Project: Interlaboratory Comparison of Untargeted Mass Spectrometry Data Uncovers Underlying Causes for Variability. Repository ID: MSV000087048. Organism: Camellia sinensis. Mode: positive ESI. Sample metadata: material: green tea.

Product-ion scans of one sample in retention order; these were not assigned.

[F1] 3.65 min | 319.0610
**+++ (> 20 %)** 54.969,98.971,122.918,130.102,146.918,150.950,153.941,163.988,164.077,164.927,167.033,168.038,173.076,173.127,201.015,209.135,234.064,240.929,250.030,256.032,257.049,259.077,262.020,263.055,269.083,273.113,279.109,285.111,292.126,303.157,305.156,305.172

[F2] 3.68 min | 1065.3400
**+++ (> 20 %)** 147.044,303.049,309.097,449.106
**++ (5–20 %)** 85.028,129.055,145.050,148.047,163.061,165.052,291.089,310.099,450.109,455.154
**+ (≤ 5 %)** 97.027,127.039,147.070,179.055,275.094,293.100,304.047,311.108,419.141,456.158,617.203

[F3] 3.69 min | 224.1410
**+++ (> 20 %)** 93.070,121.065,165.055
**++ (5–20 %)** 97.970,101.950,141.961,166.060
**+ (≤ 5 %)** 58.065,60.083,79.054,81.072,99.968,137.967,138.974,141.934,167.067,182.964

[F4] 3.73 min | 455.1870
**+++ (> 20 %)** 139.040,289.071
**++ (5–20 %)** 121.102,140.042,147.045,151.039,153.020,163.039,231.101,290.074,301.071
**+ (≤ 5 %)** 93.070,149.097,179.069,205.051,259.133,287.052,287.126,291.073,437.167

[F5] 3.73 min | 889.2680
**+++ (> 20 %)** 147.045,303.050,309.095
**++ (5–20 %)** 85.029,115.037,129.053,147.067,148.052,165.055,225.075,279.086,291.087,293.106,304.056,310.104,311.098,455.159,611.134
**+ (≤ 5 %)** 139.036,148.042,163.076,207.066,233.092,243.081,261.074,262.084,292.088,305.102,425.143,433.110,434.113,441.133,450.288,456.163,491.097,754.292

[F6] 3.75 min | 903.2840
**+++ (> 20 %)** 147.045,287.055,309.096
**++ (5–20 %)** 85.027,127.037,129.054,145.050,163.059,288.061,291.085,310.099,455.146
**+ (≤ 5 %)** 85.035,133.052,139.041,147.070,148.049,151.037,179.058,255.081,273.102,289.072,292.096,293.087,311.100,311.116,419.125,455.162,456.170,595.150,796.406,887.739

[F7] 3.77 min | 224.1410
**+++ (> 20 %)** 93.071,121.064,165.055
**++ (5–20 %)** 58.065,97.970,101.951,141.961,166.059
**+ (≤ 5 %)** 79.054,91.056,119.051,122.066,137.961,138.975,141.935,142.978,182.964

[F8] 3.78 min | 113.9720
**+++ (> 20 %)** 58.065,59.071,72.932,72.938,74.096,76.023,77.037,77.043,89.041
**++ (5–20 %)** 56.960,59.974,73.001,75.006,80.976,91.001

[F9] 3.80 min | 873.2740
**+++ (> 20 %)** 147.044,287.055,309.097
**++ (5–20 %)** 85.029,129.055,148.048,165.055,279.087,288.058,291.085,293.102,310.100,441.139,455.152
**+ (≤ 5 %)** 71.049,115.039,147.068,225.075,261.074,311.100,442.140

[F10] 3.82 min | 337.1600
**+++ (> 20 %)** 179.962,274.100,277.125,290.090,305.120,306.109,306.126,307.095,307.133,309.113,322.117,322.131,323.126
**++ (5–20 %)** 69.033,137.064,139.032,158.080,180.971,220.094,239.068,253.122,257.039,260.097,261.068,263.102,266.075,271.069,275.109,277.089,277.111,284.109,291.100,293.118,297.068,306.084,319.134

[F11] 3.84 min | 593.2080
**+++ (> 20 %)** 285.076,447.127,448.133
**++ (5–20 %)** 147.043,286.078,329.066
**+ (≤ 5 %)** 85.028,449.128

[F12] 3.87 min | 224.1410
**+++ (> 20 %)** 93.071,121.065,165.055
**++ (5–20 %)** 97.969,101.951,141.960,163.073,166.057
**+ (≤ 5 %)** 58.066,60.081,79.055,91.054,98.973,119.047,137.966,138.969,141.936,142.977,182.958

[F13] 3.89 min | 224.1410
**+++ (> 20 %)** 93.070,121.065,163.073,165.056
**++ (5–20 %)** 79.055,97.969,101.951,141.959,166.059
**+ (≤ 5 %)** 58.065,60.081,91.054,99.971,109.099,119.048,122.069,138.969,142.973,164.079,182.961

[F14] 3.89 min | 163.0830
**+++ (> 20 %)** 84.960,124.957
**++ (5–20 %)** 55.027,80.025,82.013,83.929,109.054,125.958,136.065,142.970
**+ (≤ 5 %)** 69.988,79.055,80.931,84.010,84.059,84.927,84.938,85.021,85.031,94.965,95.055,117.069,120.083,121.110,122.960,123.094,123.961,125.969,133.064,134.045,135.042,136.031,137.059,145.036,145.100,147.044

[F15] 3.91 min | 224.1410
**+++ (> 20 %)** 93.071,121.066,165.055
**++ (5–20 %)** 79.054,97.970,101.948,141.958,166.060
**+ (≤ 5 %)** 58.065,91.052,94.074,119.053,122.067,138.979,141.936,142.979,145.932,163.074,182.961

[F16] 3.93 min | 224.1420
**+++ (> 20 %)** 93.070,121.065,165.056
**++ (5–20 %)** 79.054,97.969,101.951,141.960,166.058
**+ (≤ 5 %)** 58.065,77.038,91.054,94.075,119.052,122.067,137.963,138.974,142.975,182.095,182.958

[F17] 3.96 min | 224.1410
**+++ (> 20 %)** 93.070,101.950,121.065,165.056
**++ (5–20 %)** 79.054,94.074,97.969,119.048,141.960,166.058
**+ (≤ 5 %)** 58.064,60.081,91.056,99.969,119.057,122.067,137.964,138.969,142.978

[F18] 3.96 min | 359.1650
**+++ (> 20 %)** 147.046,211.051,283.101,327.122,328.122
**++ (5–20 %)** 119.040,121.031,121.069,137.058,150.067,151.070,154.058,163.043,167.072,181.089,207.104,238.065,241.081,241.993,253.132,266.095,269.138,279.033,279.096,279.987,281.112,284.100,299.160,309.096,313.054,313.105,313.124,313.146,319.049,341.058,341.152

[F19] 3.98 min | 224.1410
**+++ (> 20 %)** 93.071,121.066,165.055
**++ (5–20 %)** 79.054,97.968,101.951,137.963,141.936,141.958,166.058
**+ (≤ 5 %)** 58.065,60.080,91.055,94.075,119.050,122.070,138.974,142.962,142.980,168.946,182.960

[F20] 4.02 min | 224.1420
**+++ (> 20 %)** 93.070,101.950,121.064,165.056
**++ (5–20 %)** 79.053,97.969,141.959,166.058
**+ (≤ 5 %)** 58.064,77.037,91.055,94.076,119.050,137.966,138.972,154.053,167.059,182.900,182.961,183.089

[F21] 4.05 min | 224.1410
**+++ (> 20 %)** 93.070,121.064,165.055
**++ (5–20 %)** 79.056,97.969,101.949,166.058
**+ (≤ 5 %)** 58.065,60.081,91.054,94.074,119.048,122.071,138.973,141.960,142.981,165.027,165.089,167.055,182.970

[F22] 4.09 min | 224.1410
**+++ (> 20 %)** 93.070,121.066,165.055
**++ (5–20 %)** 79.055,97.970,101.950,141.959,166.059
**+ (≤ 5 %)** 58.066,60.080,119.049,122.067,137.966,138.973,141.935,167.068,182.964

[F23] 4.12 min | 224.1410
**+++ (> 20 %)** 93.071,101.950,121.065,165.055
**++ (5–20 %)** 79.056,97.969,141.958,166.059
**+ (≤ 5 %)** 58.066,91.055,94.072,137.964,138.971,141.935,182.962

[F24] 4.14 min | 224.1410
**+++ (> 20 %)** 93.070,101.949,121.066,165.055
**++ (5–20 %)** 79.053,97.969,141.960,166.056
**+ (≤ 5 %)** 58.065,60.081,91.056,119.050,122.066,133.061,135.087,137.964,138.969,139.037,141.934,142.977,163.071

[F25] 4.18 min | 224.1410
**+++ (> 20 %)** 93.070,121.065,165.055
**++ (5–20 %)** 79.054,97.970,101.950,141.956,166.059
**+ (≤ 5 %)** 58.066,94.072,98.967,119.048,122.069,137.966,138.971,141.934,142.977,182.963

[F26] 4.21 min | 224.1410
**+++ (> 20 %)** 93.071,121.065,165.055
**++ (5–20 %)** 79.053,97.969,101.950,166.060
**+ (≤ 5 %)** 58.065,60.081,91.054,94.074,122.069,125.095,138.971,141.960,142.977,182.960

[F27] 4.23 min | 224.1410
**+++ (> 20 %)** 93.071,101.951,121.064,165.055
**++ (5–20 %)** 79.054,97.969,119.049,141.959,166.057
**+ (≤ 5 %)** 58.065,60.080,97.098,99.969,122.071,137.966,138.969,141.935,142.976,171.100,182.963,191.104

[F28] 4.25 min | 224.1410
**+++ (> 20 %)** 93.069,121.066,165.055
**++ (5–20 %)** 79.055,97.970,101.950,141.956,166.056,167.059
**+ (≤ 5 %)** 58.066,81.071,91.054,122.067,135.115,137.966,141.936,163.111,182.961,209.121

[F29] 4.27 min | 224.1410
**+++ (> 20 %)** 93.070,101.950,121.066,165.055
**++ (5–20 %)** 79.055,97.969,119.048,137.965,141.958,166.061,167.066
**+ (≤ 5 %)** 60.081,80.057,91.054,94.076,95.050,142.975,147.047,163.073,182.959

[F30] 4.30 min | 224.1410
**+++ (> 20 %)** 93.070,101.950,121.065,165.056
**++ (5–20 %)** 79.056,91.054,97.969,166.060
**+ (≤ 5 %)** 94.077,99.962,119.052,122.069,141.935,141.959,142.976,182.960

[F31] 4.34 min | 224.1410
**+++ (> 20 %)** 93.070,121.066,165.055
**++ (5–20 %)** 79.053,97.969,101.950,141.959,166.059,167.069
**+ (≤ 5 %)** 58.065,91.055,119.050,122.073,137.963,138.974,141.934,142.975,182.964

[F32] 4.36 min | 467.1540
**+++ (> 20 %)** 131.050,163.040,319.082
**++ (5–20 %)** 132.053,164.044,287.091,320.083
**+ (≤ 5 %)** 177.058,288.097,317.101

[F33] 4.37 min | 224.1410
**+++ (> 20 %)** 93.070,121.065,165.056
**++ (5–20 %)** 58.065,79.054,97.969,101.951,137.965,141.959,166.057
**+ (≤ 5 %)** 99.970,119.049,122.070,138.977,141.937

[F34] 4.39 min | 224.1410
**+++ (> 20 %)** 93.070,101.950,121.066,165.055
**++ (5–20 %)** 79.055,97.969,119.050,141.958,166.059
**+ (≤ 5 %)** 58.064,91.054,94.072,99.973,100.111,122.064,137.965,141.937,142.975

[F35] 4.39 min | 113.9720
**+++ (> 20 %)** 58.070,59.073,68.048,72.907,74.031,74.060,75.097,77.038,78.034,81.991,89.039,89.931,90.027,91.000,95.047,99.005
**++ (5–20 %)** 72.054

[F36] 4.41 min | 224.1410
**+++ (> 20 %)** 93.070,121.066,165.055
**++ (5–20 %)** 97.969,101.950,141.957,166.059
**+ (≤ 5 %)** 58.067,60.079,79.054,94.072,119.050,122.067,137.968,138.976

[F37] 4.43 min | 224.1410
**+++ (> 20 %)** 93.071,101.950,121.066,165.055
**++ (5–20 %)** 79.054,97.969,141.959,166.062
**+ (≤ 5 %)** 58.067,60.080,91.054,94.075,119.048,122.066,137.968,138.972,182.965

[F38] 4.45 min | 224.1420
**+++ (> 20 %)** 93.070,101.950,121.066,165.055
**++ (5–20 %)** 79.055,97.969,141.960,166.058
**+ (≤ 5 %)** 58.064,91.053,94.074,119.049,122.063,137.965,138.965,141.935,142.976,182.962

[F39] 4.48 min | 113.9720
**+++ (> 20 %)** 58.065,77.036,82.063
**++ (5–20 %)** 59.073,65.039,71.032,71.945,76.933,77.943,80.940,80.990,90.999

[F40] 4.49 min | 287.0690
**+++ (> 20 %)** 107.081,139.039,165.058,207.066,249.051,271.053
**++ (5–20 %)** 81.076,84.111,108.061,119.092,121.105,123.039,123.051,125.092,135.081,137.059,140.059,146.889,147.119,149.094,151.041,157.057,160.093,163.148,164.124,165.017,170.092,170.916,180.098,201.162,217.159,238.147,247.220,249.875,271.162,273.187
